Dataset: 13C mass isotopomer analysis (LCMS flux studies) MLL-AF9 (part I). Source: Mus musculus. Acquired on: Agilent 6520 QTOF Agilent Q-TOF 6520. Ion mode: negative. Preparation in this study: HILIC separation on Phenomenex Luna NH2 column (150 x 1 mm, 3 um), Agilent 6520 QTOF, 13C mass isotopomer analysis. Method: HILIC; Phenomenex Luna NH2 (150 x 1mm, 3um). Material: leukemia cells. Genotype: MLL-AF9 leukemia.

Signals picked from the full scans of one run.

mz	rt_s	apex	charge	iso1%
893.496	538	1.6e3	-	-
251.103	538	1.2e3	-	-
423.091	539	1.8e3	-	-
839.529	539	1.7e3	-	-
840.414	539	1.6e3	-	-
773.157	539	1.3e3	-	-
130.083	539	1.2e3	-	-
271.098	540	2.6e3	-	-
350.107	540	1.4e3	1	28
185.993	540	1.3e3	-	-
496.267	541	5.9e3	-	-
321.079	541	1.2e3	-	-
830.595	542	2.2e3	-	-
254.079	542	1.3e3	-	-
258.919	543	1.7e3	-	-
445.223	543	1.4e3	-	-
178.050	544	5.2e3	-	-
322.077	544	2.5e3	-	-
193.049	544	1.4e3	-	-
678.461	544	1.4e3	-	-
271.154	546	1.3e3	-	-
839.403	547	5.5e3	-	-
134.060	547	2.0e3	-	-
176.049	547	1.5e3	-	-
194.039	547	1.4e3	-	-
227.199	547	1.4e3	-	-
767.544	547	1.4e3	-	-
765.541	548	4.5e3	-	-
579.074	548	2.9e3	1	46
173.058	548	1.4e3	-	-
896.016	549	2.2e3	-	-
443.233	549	1.9e3	-	-
193.047	549	1.6e3	-	-
571.495	550	1.7e3	-	-
805.568	551	5.3e3	-	-
219.101	551	2.8e3	-	-
705.990	551	2.3e3	-	-
840.403	551	1.8e3	-	-
256.235	551	1.3e3	-	-
230.113	551	1.2e3	-	-
